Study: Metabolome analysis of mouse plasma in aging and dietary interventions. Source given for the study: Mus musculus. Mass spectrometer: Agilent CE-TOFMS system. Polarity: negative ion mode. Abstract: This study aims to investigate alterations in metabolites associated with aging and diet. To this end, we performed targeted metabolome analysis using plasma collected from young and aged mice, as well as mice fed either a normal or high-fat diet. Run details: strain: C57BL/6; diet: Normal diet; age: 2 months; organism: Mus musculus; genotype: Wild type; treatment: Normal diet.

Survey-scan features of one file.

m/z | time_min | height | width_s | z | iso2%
682.021 | 23.64 | 1.6e3 | 10 | - | -
60.963 | 23.65 | 2.5e3 | 7 | - | -
118.927 | 23.65 | 1.7e3 | 5 | - | -
124.035 | 23.66 | 1.9e3 | 24 | - | -
92.313 | 23.67 | 3.6e3 | 9 | - | -
194.984 | 23.67 | 2.4e3 | 30 | - | -
121.143 | 23.68 | 2.8e3 | 5 | - | -
61.482 | 23.68 | 1.8e3 | 7 | - | -
58.673 | 23.70 | 4.1e3 | 3 | - | -
61.117 | 23.70 | 2.5e3 | 5 | - | -
118.616 | 23.70 | 1.8e3 | 6 | - | -
123.989 | 23.71 | 2.0e3 | 18 | - | -
61.618 | 23.71 | 1.6e3 | 5 | - | -
61.090 | 23.72 | 3.0e3 | 8 | - | -
65.998 | 23.74 | 1.6e3 | 23 | - | -
60.405 | 23.75 | 4.5e3 | 5 | - | -
58.856 | 23.75 | 4.1e3 | 6 | - | -
124.040 | 23.75 | 1.8e3 | 7 | - | -
58.941 | 23.76 | 4.6e3 | 9 | - | -
118.958 | 23.76 | 1.8e3 | 7 | - | -
60.184 | 23.77 | 6.8e3 | 28 | - | -
58.896 | 23.78 | 4.5e3 | 7 | - | -
60.641 | 23.78 | 3.4e3 | 7 | - | -
94.991 | 23.78 | 1.7e3 | 11 | - | -
92.336 | 23.79 | 3.2e3 | 5 | - | -
120.856 | 23.79 | 2.7e3 | 6 | - | -
144.991 | 23.79 | 2.2e3 | 7 | - | -
666.024 | 23.79 | 1.5e3 | 29 | - | -
144.995 | 23.80 | 2.0e3 | 11 | - | -
60.112 | 23.82 | 8.8e3 | 12 | - | -
59.761 | 23.84 | 1.1e4 | 6 | - | -
120.281 | 23.84 | 5.3e3 | 7 | - | -
60.944 | 23.84 | 2.6e3 | 13 | - | -
150.048 | 23.84 | 1.5e3 | 4 | - | -
120.204 | 23.85 | 7.3e3 | 9 | - | -
121.701 | 23.85 | 1.5e3 | 9 | - | -
58.811 | 23.86 | 4.3e3 | 5 | - | -
58.571 | 23.86 | 3.3e3 | 9 | - | -
124.034 | 23.86 | 1.7e3 | 5 | - | -
89.024 | 23.86 | 1.4e3 | 5 | - | -
123.993 | 23.88 | 1.8e3 | 5 | - | -
60.351 | 23.90 | 5.0e3 | 5 | - | -
121.509 | 23.90 | 1.8e3 | 4 | - | -
59.814 | 23.91 | 9.7e3 | 5 | - | -
60.586 | 23.91 | 3.7e3 | 6 | - | -
61.217 | 23.91 | 2.5e3 | 11 | - | -
61.154 | 23.92 | 2.4e3 | 5 | - | -
118.097 | 23.92 | 1.8e3 | 7 | - | -
61.742 | 23.94 | 1.6e3 | 5 | - | -
92.637 | 23.94 | 1.6e3 | 9 | - | -
94.991 | 23.95 | 1.8e3 | 27 | - | -
118.016 | 23.95 | 1.8e3 | 5 | - | -
60.166 | 23.96 | 7.0e3 | 7 | - | -
59.950 | 23.97 | 7.4e3 | 4 | - | -
92.347 | 23.97 | 3.3e3 | 6 | - | -
61.090 | 23.97 | 3.1e3 | 10 | - | -
118.768 | 23.98 | 1.8e3 | 13 | - | -
120.856 | 23.99 | 2.6e3 | 6 | - | -
77.023 | 24.00 | 1.8e3 | 4 | - | -
62.028 | 24.01 | 2.4e3 | 3 | - | -
61.418 | 24.01 | 1.9e3 | 11 | - | -
60.958 | 24.04 | 2.5e3 | 6 | - | -
144.991 | 24.04 | 2.0e3 | 5 | - | -
118.831 | 24.04 | 1.7e3 | 8 | - | -
60.184 | 24.05 | 6.5e3 | 5 | - | -
61.628 | 24.05 | 1.7e3 | 8 | - | -
60.116 | 24.06 | 9.0e3 | 5 | - | -
92.162 | 24.08 | 5.7e3 | 3 | - | -
118.375 | 24.08 | 1.9e3 | 5 | - | -
118.730 | 24.08 | 1.6e3 | 4 | - | -
119.948 | 24.09 | 7.0e3 | 5 | - | -
58.629 | 24.10 | 4.0e3 | 7 | - | -
194.984 | 24.10 | 2.5e3 | 7 | - | -
61.249 | 24.10 | 2.2e3 | 3 | - | -
121.715 | 24.11 | 1.5e3 | 4 | - | -
61.094 | 24.13 | 3.2e3 | 9 | - | -
61.555 | 24.14 | 1.7e3 | 10 | - | -
58.722 | 24.15 | 4.2e3 | 7 | - | -
58.633 | 24.15 | 3.9e3 | 6 | - | -
61.090 | 24.15 | 3.1e3 | 9 | - | -
144.995 | 24.16 | 1.9e3 | 14 | - | -
119.975 | 24.17 | 6.4e3 | 6 | - | -
120.741 | 24.18 | 2.8e3 | 5 | - | -
61.236 | 24.18 | 2.2e3 | 5 | - | -
61.390 | 24.18 | 1.9e3 | 7 | - | -
61.874 | 24.18 | 1.5e3 | 5 | - | -
59.819 | 24.19 | 9.6e3 | 6 | - | -
118.287 | 24.19 | 2.1e3 | 6 | - | -
61.572 | 24.19 | 1.8e3 | 5 | - | -
92.638 | 24.19 | 1.6e3 | 7 | - | -
92.190 | 24.20 | 5.0e3 | 13 | - | -
60.410 | 24.20 | 4.7e3 | 9 | - | -
58.789 | 24.20 | 4.3e3 | 8 | - | -
118.933 | 24.20 | 1.7e3 | 4 | - | -
121.483 | 24.21 | 1.7e3 | 7 | - | -
60.482 | 24.25 | 4.2e3 | 5 | - | -
61.701 | 24.25 | 1.6e3 | 3 | - | -
61.838 | 24.25 | 1.5e3 | 8 | - | -
682.024 | 24.26 | 1.7e3 | 36 | - | -
60.288 | 24.27 | 5.6e3 | 5 | - | -
118.110 | 24.27 | 1.8e3 | 5 | - | -
60.772 | 24.28 | 2.9e3 | 3 | - | -
120.173 | 24.29 | 7.3e3 | 15 | - | -
121.214 | 24.29 | 2.3e3 | 8 | - | -
92.560 | 24.29 | 1.9e3 | 14 | - | -
118.426 | 24.30 | 2.0e3 | 5 | - | -
61.568 | 24.30 | 1.7e3 | 6 | - | -
60.854 | 24.31 | 2.5e3 | 7 | - | -
121.823 | 24.31 | 1.5e3 | 5 | - | -
122.041 | 24.33 | 2.9e3 | 5 | - | -
121.695 | 24.33 | 1.5e3 | 8 | - | -
58.901 | 24.35 | 3.9e3 | 5 | - | -
73.030 | 24.35 | 1.6e3 | 135 | - | -
118.400 | 24.36 | 1.9e3 | 6 | - | -
94.996 | 24.36 | 1.5e3 | 7 | - | -
118.286 | 24.38 | 2.0e3 | 5 | - | -
61.500 | 24.38 | 1.8e3 | 6 | - | -
60.166 | 24.39 | 7.0e3 | 4 | - | -
60.347 | 24.39 | 5.0e3 | 6 | - | -
60.555 | 24.39 | 3.7e3 | 4 | - | -
194.988 | 24.39 | 2.3e3 | 27 | - | -
61.472 | 24.39 | 1.8e3 | 3 | - | -
62.027 | 24.40 | 2.4e3 | 11 | - | -
144.991 | 24.40 | 2.3e3 | 14 | - | -
118.375 | 24.40 | 2.0e3 | 9 | - | -
118.615 | 24.40 | 1.8e3 | 6 | - | -
60.790 | 24.41 | 2.9e3 | 9 | - | -
60.922 | 24.41 | 2.7e3 | 7 | - | -
60.708 | 24.43 | 3.1e3 | 4 | - | -
91.038 | 24.43 | 2.4e3 | 14 | - | -
118.413 | 24.43 | 1.9e3 | 4 | - | -
77.023 | 24.43 | 1.9e3 | 21 | - | -
92.385 | 24.44 | 2.8e3 | 5 | - | -
137.047 | 24.44 | 2.1e3 | 115 | - | -
118.198 | 24.46 | 2.0e3 | 5 | - | -
144.996 | 24.46 | 1.8e3 | 7 | - | -
61.591 | 24.47 | 1.7e3 | 9 | - | -
118.856 | 24.47 | 1.6e3 | 7 | - | -
682.023 | 24.47 | 1.5e3 | 17 | - | -
118.774 | 24.48 | 1.6e3 | 4 | - | -
121.304 | 24.49 | 2.1e3 | 5 | - | -
60.428 | 24.50 | 4.6e3 | 5 | - | -
118.109 | 24.52 | 1.8e3 | 7 | - | -
92.162 | 24.53 | 5.7e3 | 5 | - | -
61.326 | 24.53 | 2.1e3 | 5 | - | -
61.094 | 24.55 | 3.1e3 | 3 | - | -
58.967 | 24.56 | 4.5e3 | 6 | - | -
94.990 | 24.56 | 1.5e3 | 12 | - | -
682.031 | 24.56 | 1.5e3 | 7 | - | -
60.831 | 24.57 | 2.9e3 | 6 | - | -
61.153 | 24.57 | 2.4e3 | 7 | - | -
118.097 | 24.57 | 1.9e3 | 6 | - | -
60.166 | 24.58 | 7.0e3 | 9 | - | -
60.776 | 24.58 | 3.0e3 | 8 | - | -
150.043 | 24.58 | 1.5e3 | 15 | - | -
72.995 | 24.59 | 1.4e3 | 31 | - | -
60.184 | 24.60 | 6.9e3 | 43 | - | -
120.753 | 24.62 | 3.0e3 | 4 | - | -
61.545 | 24.63 | 1.7e3 | 10 | - | -
121.579 | 24.63 | 1.6e3 | 7 | - | -
121.291 | 24.64 | 2.0e3 | 7 | - | -
60.269 | 24.65 | 5.8e3 | 7 | - | -
58.941 | 24.65 | 4.5e3 | 6 | - | -
61.199 | 24.65 | 2.4e3 | 5 | - | -
118.933 | 24.67 | 1.7e3 | 5 | - | -
119.771 | 24.69 | 9.2e3 | 6 | - | -
120.204 | 24.69 | 6.8e3 | 5 | - | -
117.959 | 24.69 | 1.4e3 | 4 | - | -
120.747 | 24.70 | 3.0e3 | 7 | - | -
144.995 | 24.70 | 1.9e3 | 9 | - | -
121.740 | 24.70 | 1.6e3 | 5 | - | -
180.081 | 24.72 | 1.9e3 | 56 | - | -
118.445 | 24.73 | 2.0e3 | 6 | - | -
180.029 | 24.74 | 1.0e4 | 43 | - | -
60.736 | 24.74 | 3.2e3 | 11 | - | -
118.274 | 24.74 | 2.2e3 | 4 | - | -
58.883 | 24.75 | 4.4e3 | 15 | - | -
60.827 | 24.76 | 2.8e3 | 4 | - | -
118.223 | 24.76 | 2.2e3 | 9 | - | -
118.907 | 24.76 | 1.6e3 | 11 | - | -
61.829 | 24.76 | 1.4e3 | 4 | - | -
58.758 | 24.77 | 4.6e3 | 6 | - | -
60.881 | 24.78 | 2.6e3 | 6 | - | -
120.894 | 24.79 | 2.4e3 | 4 | - | -
120.587 | 24.80 | 3.5e3 | 7 | - | -
118.072 | 24.80 | 1.9e3 | 5 | - | -
94.991 | 24.80 | 1.5e3 | 6 | - | -
60.166 | 24.82 | 7.0e3 | 12 | - | -
122.041 | 24.82 | 2.6e3 | 9 | - | -
119.822 | 24.84 | 8.3e3 | 9 | - | -
61.263 | 24.84 | 2.2e3 | 10 | - | -
344.977 | 24.84 | 1.4e3 | 41 | - | -
60.582 | 24.85 | 3.6e3 | 5 | - | -
92.583 | 24.85 | 2.0e3 | 3 | - | -
61.417 | 24.85 | 1.9e3 | 8 | - | -
194.983 | 24.87 | 2.3e3 | 25 | - | -
61.281 | 24.87 | 2.2e3 | 5 | - | -
92.537 | 24.87 | 1.9e3 | 8 | - | -
121.451 | 24.88 | 1.8e3 | 6 | - | -
61.573 | 24.88 | 1.7e3 | 4 | - | -
121.638 | 24.88 | 1.6e3 | 6 | - | -
60.546 | 24.89 | 3.8e3 | 7 | - | -
118.565 | 24.89 | 1.8e3 | 3 | - | -
118.793 | 24.89 | 1.6e3 | 5 | - | -
59.787 | 24.90 | 1.1e4 | 7 | - | -
92.341 | 24.90 | 3.3e3 | 7 | - | -
61.522 | 24.90 | 1.7e3 | 4 | - | -
124.035 | 24.90 | 1.7e3 | 12 | - | -
60.872 | 24.93 | 2.6e3 | 5 | - | -
60.899 | 24.93 | 2.5e3 | 4 | - | -
121.419 | 24.94 | 1.8e3 | 9 | - | -
94.993 | 24.94 | 1.7e3 | 13 | - | -
60.509 | 24.96 | 4.1e3 | 5 | - | -
106.021 | 24.96 | 2.0e3 | 6 | - | -
92.313 | 24.97 | 3.4e3 | 10 | - | -
61.345 | 24.97 | 2.0e3 | 9 | - | -
61.765 | 24.97 | 1.5e3 | 5 | - | -
194.989 | 24.99 | 2.2e3 | 19 | - | -
120.689 | 25.01 | 3.1e3 | 11 | - | -
61.090 | 25.01 | 2.9e3 | 3 | - | -
61.167 | 25.01 | 2.5e3 | 3 | - | -
118.496 | 25.01 | 1.8e3 | 5 | - | -
144.991 | 25.02 | 2.1e3 | 13 | - | -
59.792 | 25.04 | 1.0e4 | 6 | - | -
59.895 | 25.04 | 8.4e3 | 9 | - | -
60.528 | 25.04 | 3.9e3 | 3 | - | -
61.144 | 25.05 | 2.6e3 | 6 | - | -
117.940 | 25.05 | 1.4e3 | 5 | - | -
58.523 | 25.07 | 3.0e3 | 5 | - | -
123.993 | 25.07 | 1.9e3 | 20 | - | -
60.121 | 25.09 | 9.0e3 | 7 | - | -
60.659 | 25.09 | 3.4e3 | 3 | - | -
144.996 | 25.09 | 2.0e3 | 11 | - | -
118.971 | 25.09 | 1.6e3 | 6 | - | -
58.972 | 25.11 | 4.4e3 | 7 | - | -
58.918 | 25.11 | 4.1e3 | 6 | - | -
61.186 | 25.11 | 2.5e3 | 4 | - | -
94.991 | 25.11 | 1.5e3 | 7 | - | -
137.043 | 25.11 | 1.5e3 | 5 | - | -
61.089 | 25.12 | 3.2e3 | 6 | - | -
118.299 | 25.12 | 2.0e3 | 6 | - | -
124.040 | 25.12 | 1.7e3 | 9 | - | -
61.272 | 25.13 | 2.1e3 | 5 | - | -
59.796 | 25.14 | 9.9e3 | 7 | - | -
58.887 | 25.14 | 4.1e3 | 4 | - | -
60.184 | 25.15 | 6.8e3 | 19 | - | -
60.890 | 25.15 | 2.6e3 | 9 | - | -
92.436 | 25.15 | 2.5e3 | 11 | - | -
92.615 | 25.15 | 1.5e3 | 4 | - | -
89.024 | 25.15 | 1.5e3 | 29 | - | -
61.829 | 25.15 | 1.4e3 | 5 | - | -
60.554 | 25.18 | 3.8e3 | 5 | - | -
60.700 | 25.18 | 3.0e3 | 4 | - | -
61.682 | 25.18 | 1.5e3 | 9 | - | -
60.306 | 25.19 | 5.3e3 | 11 | - | -
60.166 | 25.21 | 7.0e3 | 7 | - | -
144.991 | 25.21 | 2.1e3 | 7 | - | -
121.682 | 25.21 | 1.5e3 | 5 | - | -
61.865 | 25.21 | 1.5e3 | 4 | - | -
120.383 | 25.23 | 4.7e3 | 5 | - | -
58.596 | 25.23 | 3.5e3 | 4 | - | -
60.573 | 25.24 | 3.8e3 | 4 | - | -
123.989 | 25.24 | 1.7e3 | 9 | - | -
94.996 | 25.24 | 1.4e3 | 5 | - | -
58.878 | 25.25 | 4.1e3 | 3 | - | -
120.703 | 25.25 | 3.1e3 | 7 | - | -
106.021 | 25.25 | 1.8e3 | 9 | - | -
194.989 | 25.26 | 2.3e3 | 5 | - | -
120.409 | 25.28 | 4.2e3 | 6 | - | -
58.972 | 25.28 | 4.2e3 | 5 | - | -
61.564 | 25.28 | 1.6e3 | 5 | - | -
66.000 | 25.28 | 1.5e3 | 37 | - | -
58.905 | 25.29 | 4.0e3 | 6 | - | -
94.993 | 25.31 | 1.8e3 | 29 | - | -
118.926 | 25.31 | 1.8e3 | 5 | - | -
58.465 | 25.31 | 1.7e3 | 7 | - | -
61.637 | 25.31 | 1.6e3 | 5 | - | -
94.016 | 25.32 | 4.7e3 | 154 | - | -
61.381 | 25.34 | 2.1e3 | 7 | - | -
118.920 | 25.34 | 1.7e3 | 9 | - | -
60.731 | 25.35 | 3.2e3 | 5 | - | -
120.901 | 25.36 | 2.4e3 | 6 | - | -
106.025 | 25.37 | 1.7e3 | 3 | - | -
120.331 | 25.38 | 5.0e3 | 6 | - | -
58.972 | 25.38 | 4.1e3 | 5 | - | -
121.727 | 25.38 | 1.5e3 | 5 | - | -
120.472 | 25.39 | 4.3e3 | 7 | - | -
61.481 | 25.39 | 1.8e3 | 5 | - | -
60.591 | 25.41 | 3.8e3 | 3 | - | -
194.984 | 25.41 | 2.5e3 | 5 | - | -
61.281 | 25.41 | 2.1e3 | 5 | - | -
77.023 | 25.41 | 1.9e3 | 9 | - | -
61.555 | 25.41 | 1.7e3 | 5 | - | -
60.121 | 25.42 | 9.0e3 | 4 | - | -
61.135 | 25.42 | 2.6e3 | 10 | - | -
150.048 | 25.42 | 1.6e3 | 13 | - | -
92.386 | 25.43 | 2.7e3 | 5 | - | -
118.970 | 25.43 | 1.6e3 | 7 | - | -
118.691 | 25.44 | 1.7e3 | 11 | - | -
58.937 | 25.45 | 4.8e3 | 10 | - | -
58.678 | 25.45 | 4.1e3 | 8 | - | -
60.613 | 25.45 | 3.6e3 | 9 | - | -
61.190 | 25.45 | 2.3e3 | 11 | - | -
58.633 | 25.48 | 3.7e3 | 7 | - | -
134.044 | 25.48 | 3.0e3 | 380 | - | -
61.153 | 25.48 | 2.4e3 | 3 | - | -
92.587 | 25.48 | 1.9e3 | 7 | - | -
118.730 | 25.48 | 1.7e3 | 7 | - | -
121.227 | 25.49 | 2.2e3 | 5 | - | -
123.987 | 25.49 | 2.0e3 | 6 | - | -
118.280 | 25.49 | 1.9e3 | 9 | - | -
61.655 | 25.49 | 1.5e3 | 7 | - | -
59.850 | 25.51 | 8.8e3 | 9 | - | -
60.166 | 25.51 | 6.8e3 | 13 | - | -
144.991 | 25.52 | 2.2e3 | 14 | - | -
121.278 | 25.52 | 2.1e3 | 11 | - | -
124.035 | 25.52 | 1.7e3 | 14 | - | -
58.883 | 25.53 | 4.1e3 | 10 | - | -
118.236 | 25.53 | 2.0e3 | 7 | - | -
61.632 | 25.54 | 1.6e3 | 9 | - | -
92.162 | 25.55 | 5.7e3 | 4 | - | -
60.926 | 25.55 | 2.6e3 | 3 | - | -
194.983 | 25.55 | 2.4e3 | 9 | - | -
61.755 | 25.55 | 1.5e3 | 7 | - | -
120.236 | 25.56 | 5.6e3 | 4 | - | -
61.673 | 25.56 | 1.5e3 | 5 | - | -
58.656 | 25.57 | 4.0e3 | 9 | - | -
61.162 | 25.57 | 2.5e3 | 9 | - | -
118.185 | 25.57 | 2.1e3 | 6 | - | -
60.319 | 25.58 | 5.3e3 | 6 | - | -
60.758 | 25.58 | 3.1e3 | 5 | - | -
121.612 | 25.58 | 1.6e3 | 11 | - | -
61.213 | 25.60 | 2.3e3 | 5 | - | -
58.517 | 25.61 | 2.7e3 | 9 | - | -
118.964 | 25.64 | 1.7e3 | 8 | - | -
58.785 | 25.65 | 4.4e3 | 5 | - | -
60.618 | 25.66 | 3.4e3 | 6 | - | -
61.090 | 25.66 | 3.2e3 | 9 | - | -
118.388 | 25.66 | 1.9e3 | 7 | - | -
92.190 | 25.67 | 5.1e3 | 11 | - | -
194.989 | 25.68 | 2.2e3 | 8 | - | -
60.121 | 25.70 | 9.1e3 | 7 | - | -
60.166 | 25.70 | 7.2e3 | 15 | - | -
60.845 | 25.70 | 2.7e3 | 9 | - | -
118.463 | 25.70 | 1.8e3 | 5 | - | -
119.783 | 25.71 | 8.9e3 | 6 | - | -
124.039 | 25.71 | 1.6e3 | 6 | - | -
60.346 | 25.72 | 5.1e3 | 8 | - | -
144.990 | 25.72 | 2.2e3 | 5 | - | -
120.964 | 25.73 | 2.5e3 | 8 | - | -
121.387 | 25.73 | 2.0e3 | 5 | - | -
61.399 | 25.74 | 1.9e3 | 5 | - | -
123.993 | 25.74 | 1.9e3 | 18 | - | -
60.148 | 25.75 | 7.4e3 | 8 | - | -
118.691 | 25.75 | 1.7e3 | 5 | - | -
58.802 | 25.76 | 4.2e3 | 5 | - | -
58.549 | 25.76 | 2.7e3 | 3 | - | -
118.539 | 25.76 | 1.9e3 | 7 | - | -
61.554 | 25.77 | 1.6e3 | 6 | - | -
60.374 | 25.78 | 4.9e3 | 17 | - | -
59.886 | 25.80 | 8.3e3 | 7 | - | -
682.030 | 25.80 | 1.5e3 | 11 | - | -
59.868 | 25.81 | 8.7e3 | 5 | - | -
121.175 | 25.81 | 2.4e3 | 4 | - | -
121.393 | 25.81 | 1.9e3 | 4 | - | -
61.664 | 25.81 | 1.6e3 | 6 | - | -
118.920 | 25.82 | 1.6e3 | 7 | - | -
92.162 | 25.83 | 5.7e3 | 7 | - | -
60.699 | 25.83 | 3.2e3 | 7 | - | -
60.776 | 25.83 | 3.0e3 | 5 | - | -
61.135 | 25.83 | 2.4e3 | 7 | - | -
60.184 | 25.84 | 6.7e3 | 41 | - | -
60.138 | 25.85 | 8.9e3 | 7 | - | -
682.023 | 25.85 | 1.7e3 | 89 | - | -
92.649 | 25.87 | 1.5e3 | 6 | - | -
60.414 | 25.88 | 4.5e3 | 5 | - | -
144.995 | 25.88 | 1.9e3 | 12 | - | -
59.954 | 25.90 | 7.8e3 | 5 | - | -
61.117 | 25.90 | 2.7e3 | 7 | - | -
92.268 | 25.91 | 4.0e3 | 5 | - | -
58.901 | 25.91 | 3.9e3 | 7 | - | -
75.980 | 25.91 | 2.4e3 | 70 | - | -
61.609 | 25.91 | 1.6e3 | 7 | - | -
118.679 | 25.92 | 1.9e3 | 5 | - | -
58.590 | 25.93 | 3.8e3 | 10 | - | -
118.577 | 25.93 | 1.8e3 | 9 | - | -
121.708 | 25.93 | 1.5e3 | 7 | - | -
61.737 | 25.93 | 1.5e3 | 6 | - | -
92.358 | 25.94 | 2.8e3 | 3 | - | -
92.476 | 25.94 | 2.4e3 | 8 | - | -
121.406 | 25.94 | 2.1e3 | 7 | - | -
118.927 | 25.94 | 1.7e3 | 7 | - | -
60.387 | 25.95 | 4.8e3 | 7 | - | -
58.740 | 25.95 | 4.3e3 | 4 | - | -
118.394 | 25.95 | 1.8e3 | 5 | - | -
124.035 | 25.95 | 1.5e3 | 7 | - | -
118.431 | 25.96 | 2.0e3 | 4 | - | -
118.894 | 25.96 | 1.6e3 | 5 | - | -
58.620 | 25.97 | 3.6e3 | 8 | - | -
123.990 | 25.97 | 1.6e3 | 15 | - | -
